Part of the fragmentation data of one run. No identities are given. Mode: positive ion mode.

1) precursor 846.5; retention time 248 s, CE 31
538.1 781
636.9 601
717.6 270
764.7 457
778.2 243
794.1 999
794.7 584
795.5 372
807.7 241
828.4 239
829.6 240
830.3 284
833.3 437
834.1 250

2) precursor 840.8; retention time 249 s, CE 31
538.0 999
579.1 200
624.3 87
628.0 288
636.8 642
637.5 328
693.5 271
707.2 487
708.3 93
723.3 118
724.0 74
753.3 127
788.6 71
828.8 285

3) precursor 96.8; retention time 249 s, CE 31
55.1 452
67.1 36
69.1 865
78.1 73
79.1 999

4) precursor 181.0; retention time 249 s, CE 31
132.2 35
133.2 627
134.1 999
135.1 204
149.0 209
161.0 26
162.0 44
163.1 66

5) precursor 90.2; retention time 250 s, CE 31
57.2 28
58.2 26
61.1 175
62.0 748
72.0 999
73.1 68

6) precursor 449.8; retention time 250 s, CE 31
438.2 999

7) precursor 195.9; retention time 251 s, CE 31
133.2 24
134.1 259
135.1 149
136.2 26
137.1 25
149.2 25
151.0 28
163.2 225
164.0 999
167.1 31
177.1 114
178.1 134
179.1 39

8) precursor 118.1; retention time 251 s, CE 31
72.1 999

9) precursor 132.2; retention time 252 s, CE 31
86.2 999

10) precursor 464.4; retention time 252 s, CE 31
446.7 26
453.0 999

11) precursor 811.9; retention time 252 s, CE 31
494.8 99
594.5 78
634.1 49
643.6 44
657.4 47
681.2 106
730.3 77
739.2 80
745.5 999
779.3 60
795.5 98
797.3 43
799.9 93
802.0 94

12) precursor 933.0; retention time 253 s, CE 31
538.1 240
637.0 321
660.4 40
690.2 27
707.3 149
738.6 507
759.4 27
795.2 123
858.4 160
859.0 329
860.2 27
864.1 43
864.7 999
866.0 35

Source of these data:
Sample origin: Rattus norvegicus
Mass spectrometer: Thermo Q Exactive Orbitrap
Material: brain tissue
Method: positive mode, reversed phase C18-PFP
Sample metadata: chromatography: Reversed phase; ACE Excel 2 C18-PFP (100 x 2.1mm, 2um)
Title: Cocaine administration and withdrawal
Repository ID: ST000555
